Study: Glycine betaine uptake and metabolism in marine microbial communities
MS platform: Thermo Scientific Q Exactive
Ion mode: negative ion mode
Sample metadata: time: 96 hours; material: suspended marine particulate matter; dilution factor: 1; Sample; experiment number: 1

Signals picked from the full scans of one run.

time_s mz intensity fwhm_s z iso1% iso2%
589 138.0663 1.8e5 8 - - -
589 125.0346 1.3e5 15 - - -
589 161.0825 1.3e5 8 - - -
589 92.0495 1.0e5 13 - - -
589 129.0548 8.7e4 6 - - -
590 131.0354 3.9e5 9 - - -
590 130.0401 3.2e5 7 - - -
590 159.0667 3.0e5 15 - - -
590 90.0086 2.1e5 7 - - -
590 60.9726 1.9e5 5 - - -
590 189.0775 1.7e5 8 - - -
590 177.0775 1.7e5 10 - - -
590 144.0558 1.4e5 15 - - -
590 173.0823 1.4e5 10 - - -
590 348.8700 1.1e5 16 - - -
591 99.0077 8.2e4 19 - - -
592 61.0100 1.9e5 8 - - -
592 198.0781 1.6e5 11 - - -
593 78.9176 1.4e5 13 - - -
593 188.9390 1.1e5 9 - - -
594 115.0753 3.9e5 37 - - -
594 184.0068 3.7e5 111 - - -
594 188.9947 3.1e5 20 - - -
594 117.0183 1.8e5 53 - - -
594 60.0161 1.4e5 17 - - -
595 240.8709 1.3e5 16 - - -
595 76.9688 1.3e5 14 - - -
595 117.9277 9.8e4 6 - - -
595 187.0609 2.6e5 16 - - -
595 228.9876 1.4e5 19 - - -
595 72.9919 1.1e5 8 - - -
595 100.0393 1.0e5 8 - - -
596 60.8696 7.7e5 6 - - -
596 253.0931 6.2e5 12 - - -
596 61.0269 2.8e5 23 - - -
598 123.9010 4.1e5 63 - - -
598 125.8989 2.0e5 35 - - -
598 157.0114 1.7e5 25 - - -
598 256.2365 1.2e5 35 - - -
599 206.9928 1.3e5 5 - - -
600 246.9858 1.1e5 7 - - -
601 88.0028 2.4e5 43 - - -
601 129.0911 1.8e5 11 - - -
601 116.9334 1.4e5 31 - - -
603 61.0046 3.0e5 7 - - -
603 60.9787 2.3e5 28 - - -
603 244.9855 1.0e5 5 - - -
603 180.9886 1.0e5 12 - - -
604 60.9666 5.9e5 5 - - -
604 227.9537 2.6e5 23 - - -
604 280.9834 9.8e4 8 - - -
605 60.8695 5.6e5 5 - - -
606 71.0126 7.4e5 18 - - -
606 87.0076 2.6e5 63 - - -
606 210.0591 2.2e5 18 - - -
607 61.0168 4.8e5 11 - - -
607 171.1384 1.8e5 91 - - -
607 87.0188 1.5e5 30 - - -
608 163.0618 3.9e5 4 - - -
608 60.9567 3.7e5 32 - - -
608 121.0509 3.0e5 16 - - -
608 111.0553 2.4e5 16 - - -
608 95.0240 2.4e5 8 - - -
608 85.0283 2.3e5 21 - - -
608 162.9593 2.2e5 24 - - -
608 74.0235 2.0e5 86 - - -
608 147.0667 1.8e5 13 - - -
608 189.0775 1.6e5 15 - - -
608 198.0781 1.6e5 18 - - -
608 146.0716 8.2e4 7 - - -
608 82.0287 5.0e5 4 - - -
608 92.0242 4.4e5 5 - - -
608 123.0554 4.0e5 5 - - -
608 82.0398 3.9e5 9 - - -
608 136.0507 3.9e5 4 - - -
608 134.0350 3.8e5 5 - - -
608 131.0354 3.7e5 4 - - -
608 171.0668 3.5e5 16 - - -
608 186.0780 3.4e5 7 - - -
608 105.0447 3.4e5 16 - - -
608 157.0512 3.2e5 12 - - -
608 138.0663 3.0e5 4 - - -
608 122.0349 2.5e5 5 - - -
608 110.0349 2.3e5 7 - - -
608 99.0188 2.1e5 21 - - -
608 97.0396 2.0e5 4 - - -
608 124.0506 2.0e5 24 - - -
608 177.0775 1.8e5 17 - - -
608 96.0080 1.5e5 16 - - -
608 116.0060 1.3e5 13 - - -
609 166.0536 5.5e5 59 - - -
609 61.0270 3.4e5 13 - - -
609 91.0209 3.0e5 62 - - -
609 203.0923 1.7e5 16 - - -
609 188.9389 1.3e5 9 - - -
610 61.9982 2.2e5 11 - - -
610 108.0192 1.7e5 6 - - -
612 132.9834 1.5e5 27 - - -
613 118.0400 3.8e5 7 - - -
613 63.9995 1.5e5 9 - - -
613 240.8710 1.4e5 24 - - -
614 246.9300 2.2e5 22 - - -
614 222.9148 1.5e5 19 - - -
615 249.9703 2.1e5 90 - - -
615 92.0494 1.4e5 8 - - -
616 180.9575 2.9e5 36 - - -
617 228.9317 2.0e5 10 - - -
617 72.9919 1.2e5 20 - - -
617 117.9276 7.9e4 5 - - -
618 149.0447 4.6e5 15 - - -
618 140.9646 1.8e5 33 - - -
618 102.0549 1.7e5 31 - - -
618 122.9665 1.6e5 20 - - -
618 161.0452 1.3e5 8 - - -
619 61.0045 2.7e5 14 - - -
619 60.9782 2.5e5 20 - - -
620 115.0754 3.3e5 60 - - -
620 348.8700 1.5e5 15 - - -
621 138.0187 2.0e5 11 - - -
622 260.0779 1.4e5 8 - - -
623 61.0073 1.4e5 16 - - -
624 148.0507 4.0e5 9 - - -
624 130.0400 3.9e5 12 - - -
624 163.0616 3.3e5 12 - - -
624 157.0511 2.8e5 23 - - -
624 162.0666 2.2e5 20 - - -
624 144.0558 1.8e5 11 - - -
624 96.0556 1.3e5 6 - - -
624 177.0775 1.1e5 7 - - -
624 172.0067 7.8e4 9 - - -
625 173.0815 3.1e5 11 - - -
625 61.0266 2.7e5 10 - - -
625 92.0494 1.3e5 8 - - -
625 179.0559 1.1e5 8 - - -
626 267.0253 4.6e5 11 - - -
626 131.0353 3.9e5 10 - - -
626 133.0510 2.1e5 36 - - -
626 124.0506 2.0e5 41 - - -
626 267.0130 1.5e5 12 - - -
627 217.0482 4.9e5 12 - - -
627 289.0074 1.5e5 14 - - -
627 96.9590 1.1e5 6 - - -
627 201.0771 9.8e4 7 - - -
628 331.0003 1.0e5 14 - - -
629 247.0476 1.6e5 10 - - -
629 122.9665 1.1e5 7 - - -
629 65.0134 4.8e5 6 - - -
629 92.0242 4.2e5 12 - - -
629 61.0360 3.5e5 15 - - -
629 219.0452 2.3e5 8 - - -
629 116.9333 1.4e5 7 - - -
629 88.0392 1.2e5 6 - - -
630 68.0130 5.0e5 5 - - -
630 134.0350 3.8e5 26 - - -
630 122.0349 2.6e5 17 - - -
630 147.0668 1.9e5 24 - - -
631 291.0671 2.1e5 16 - - -
632 60.8696 7.4e5 8 - - -
632 275.0753 5.4e5 9 - - -
632 254.0964 4.6e5 13 - - -
633 297.0570 1.5e5 9 - - -
633 190.0729 1.2e5 10 - - -
634 162.9592 1.5e5 7 - - -
634 87.0188 1.1e5 24 - - -
635 289.0698 7.2e5 12 - - -
635 316.0890 2.3e5 10 - - -
636 107.0240 2.2e5 19 - - -
636 138.0663 1.5e5 10 - - -
636 177.0776 1.5e5 6 - - -
636 96.0080 1.3e5 23 - - -
636 137.0347 1.2e5 9 - - -
637 344.9793 9.3e4 12 - - -
638 107.0433 2.8e5 13 - - -
639 116.9275 7.9e5 69 - - -
640 114.0185 2.1e5 96 - - -
640 234.1346 3.9e5 10 - - -
640 163.9992 1.8e5 21 - - -
640 102.0549 1.4e5 5 - - -
640 76.9902 1.3e5 17 - - -
641 60.8696 7.0e5 5 - - -
642 378.1079 6.9e5 10 - - -
642 175.0606 3.7e5 11 - - -
642 96.9763 1.9e5 26 - - -
642 306.0868 1.7e5 8 - - -
642 126.0107 1.7e5 12 - - -
642 78.9176 1.3e5 7 - - -
642 310.9968 1.3e5 9 - - -
642 293.1762 1.2e5 7 - - -
643 337.9065 5.1e5 115 - - -
643 195.0507 3.4e5 15 - - -
643 210.0592 1.5e5 23 - - -
643 238.8701 1.5e5 14 - - -
644 297.9729 6.9e5 10 - - -
644 249.0222 3.3e5 8 - - -
644 125.0050 2.3e5 12 - - -
644 273.0003 1.5e5 6 - - -
644 208.9343 1.4e5 15 - - -
644 85.0283 1.1e5 5 - - -
644 80.9156 1.0e5 4 - - -
645 95.9790 3.9e5 19 - - -
